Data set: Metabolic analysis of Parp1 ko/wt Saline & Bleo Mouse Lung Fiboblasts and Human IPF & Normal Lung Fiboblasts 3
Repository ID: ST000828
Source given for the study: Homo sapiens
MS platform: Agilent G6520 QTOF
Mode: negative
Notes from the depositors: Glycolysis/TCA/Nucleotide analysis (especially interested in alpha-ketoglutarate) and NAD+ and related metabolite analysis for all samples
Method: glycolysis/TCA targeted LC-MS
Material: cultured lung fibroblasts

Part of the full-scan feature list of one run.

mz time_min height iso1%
607.381 27.03 6.2e2 -
177.043 27.03 4.8e2 -
310.901 27.05 8.9e2 -
311.909 27.05 6.7e2 -
983.324 27.05 5.3e2 -
174.058 27.05 5.0e2 -
257.818 27.06 1.1e3 -
287.910 27.06 7.3e2 -
162.838 27.06 5.4e2 -
195.809 27.08 5.2e2 -
314.907 27.10 1.0e3 -
433.296 27.10 8.5e2 -
236.178 27.10 5.8e2 -
192.069 27.10 5.4e2 -
449.289 27.10 5.0e2 -
186.972 27.11 8.8e2 -
214.913 27.11 5.9e2 -
1010.015 27.11 5.0e2 -
176.984 27.11 4.9e2 -
661.370 27.13 7.5e2 -
121.030 27.13 6.4e2 -
253.019 27.13 5.5e2 -
297.819 27.13 4.9e2 -
211.930 27.15 7.4e2 -
444.238 27.15 6.5e2 -
130.088 27.15 5.6e2 -
136.891 27.15 5.3e2 -
208.069 27.16 9.8e2 -
581.959 27.16 7.0e2 -
663.346 27.16 6.8e2 -
1007.995 27.16 6.6e2 -
433.292 27.18 1.1e3 -
501.265 27.18 5.7e2 -
1177.237 27.18 5.2e2 -
285.045 27.18 4.9e2 -
827.990 27.20 7.8e2 -
248.047 27.20 5.7e2 -
284.268 27.21 8.9e2 -
503.275 27.21 6.9e2 -
119.135 27.23 1.0e3 -
325.018 27.24 9.0e2 -
882.022 27.24 6.5e2 -
236.172 27.24 5.2e2 -
472.244 27.24 4.7e2 -
351.219 27.28 1.1e3 -
281.249 27.28 1.1e3 -
364.888 27.28 9.1e2 -
263.056 27.28 6.9e2 -
279.231 27.28 6.0e2 -
177.039 27.28 5.9e2 -
269.245 27.28 4.7e2 -
755.984 27.29 8.1e2 -
199.170 27.29 6.7e2 -
176.984 27.29 5.7e2 -
265.148 27.31 1.1e3 -
489.283 27.31 8.5e2 -
294.180 27.31 5.5e2 -
276.928 27.31 4.8e2 -
390.252 27.31 4.7e2 -
284.265 27.33 8.9e2 -
635.355 27.33 7.6e2 -
339.034 27.33 5.7e2 -
581.960 27.34 7.1e2 -
423.091 27.34 5.6e2 -
223.021 27.36 6.6e2 -
249.160 27.36 5.6e2 -
192.067 27.36 5.5e2 -
152.937 27.38 5.4e2 -
234.924 27.39 1.0e3 -
259.917 27.39 6.0e2 -
339.029 27.39 5.0e2 -
119.136 27.43 1.1e3 -
271.157 27.43 9.7e2 -
227.201 27.44 1.1e3 -
171.101 27.44 7.5e2 -
314.909 27.44 6.6e2 -
221.841 27.44 5.6e2 -
969.011 27.44 5.0e2 -
248.039 27.46 8.4e2 -
419.007 27.46 5.9e2 -
661.365 27.46 5.5e2 -
663.364 27.46 4.7e2 -
208.071 27.48 9.9e2 -
121.034 27.48 7.2e2 -
444.243 27.48 5.9e2 -
313.908 27.48 5.5e2 -
331.917 27.48 5.4e2 -
290.903 27.49 5.1e2 -
994.026 27.49 4.8e2 -
274.052 27.51 7.1e2 -
174.058 27.53 5.3e2 -
489.279 27.54 6.7e2 -
294.183 27.54 5.1e2 -
366.883 27.54 5.0e2 -
273.152 27.54 4.8e2 -
488.280 27.56 6.2e2 -
311.909 27.56 5.1e2 -
130.087 27.56 5.1e2 -
195.032 27.58 4.9e2 -
194.905 27.59 1.2e3 -
292.888 27.59 9.6e2 -
287.909 27.59 8.7e2 -
299.004 27.59 6.2e2 -
983.236 27.61 5.9e2 -
292.891 27.63 9.9e2 -
284.267 27.63 9.5e2 -
263.054 27.63 5.7e2 -
274.048 27.64 5.9e2 -
515.279 27.64 5.4e2 -
755.978 27.66 6.6e2 -
310.899 27.68 7.7e2 -
255.822 27.68 7.0e2 -
211.930 27.68 6.0e2 -
219.847 27.68 5.2e2 -
364.889 27.69 1.1e3 -
236.174 27.69 6.4e2 -
198.996 27.69 6.1e2 -
294.179 27.71 5.2e2 -
663.336 27.71 4.7e2 -
337.896 27.73 4.7e2 -
116.967 27.76 8.5e2 -
152.937 27.76 5.7e2 -
259.922 27.78 5.4e2 -
253.216 27.79 8.5e2 -
332.915 27.79 7.8e2 -
219.843 27.79 5.3e2 -
269.246 27.79 5.1e2 -
199.172 27.81 5.8e2 -
257.237 27.82 8.3e2 -
174.987 27.82 6.0e2 -
968.997 27.82 4.7e2 -
856.980 27.87 8.1e2 -
174.056 27.87 5.7e2 -
472.248 27.87 5.3e2 -
177.042 27.89 5.7e2 -
366.881 27.89 5.6e2 -
284.267 27.91 9.4e2 -
196.901 27.91 5.2e2 -
313.904 27.91 4.9e2 -
257.241 27.92 5.7e2 -
310.902 27.94 8.0e2 -
253.218 27.94 6.7e2 -
255.819 27.94 6.7e2 -
208.071 27.96 1.2e3 -
171.136 27.96 1.1e3 -
325.017 27.96 7.2e2 -
186.972 27.96 6.2e2 -
709.939 27.96 5.4e2 -
263.050 27.97 8.4e2 -
470.255 27.97 6.7e2 -
214.912 27.99 5.8e2 -
211.932 28.01 5.6e2 -
212.928 28.01 5.5e2 -
155.948 28.02 6.5e2 -
489.285 28.02 4.8e2 -
121.031 28.04 9.1e2 -
177.035 28.04 6.3e2 -
156.947 28.04 6.2e2 -
257.927 28.06 9.7e2 -
287.912 28.07 9.9e2 -
271.156 28.07 9.9e2 -
352.856 28.07 4.7e2 -
209.066 28.09 5.5e2 -
332.912 28.11 6.9e2 -
882.022 28.11 5.3e2 -
1177.235 28.11 5.1e2 -
196.903 28.11 5.0e2 -
337.895 28.12 5.4e2 -
211.929 28.14 6.5e2 -
130.087 28.14 5.6e2 -
156.943 28.14 5.2e2 -
983.985 28.16 1.1e3 -
487.283 28.16 6.6e2 -
185.151 28.17 4.8e2 -
417.075 28.19 6.1e2 -
263.051 28.21 7.5e2 -
603.961 28.21 6.5e2 -
250.980 28.21 6.0e2 -
281.248 28.24 9.1e2 -
287.911 28.24 7.4e2 -
249.160 28.24 6.1e2 -
366.887 28.24 4.8e2 -
263.055 28.26 7.8e2 -
311.907 28.26 6.2e2 -
423.089 28.26 5.5e2 -
305.018 28.26 5.2e2 -
345.086 28.26 5.1e2 -
227.201 28.27 1.1e3 -
255.820 28.27 5.5e2 -
325.013 28.29 8.4e2 -
299.002 28.29 8.1e2 -
257.924 28.29 8.1e2 -
214.911 28.29 5.5e2 -
113.021 28.29 5.4e2 -
1010.017 28.29 4.9e2 -
1080.010 28.31 5.9e2 -
969.007 28.31 4.9e2 -
209.070 28.32 7.0e2 -
339.029 28.32 6.7e2 -
257.821 28.34 6.1e2 -
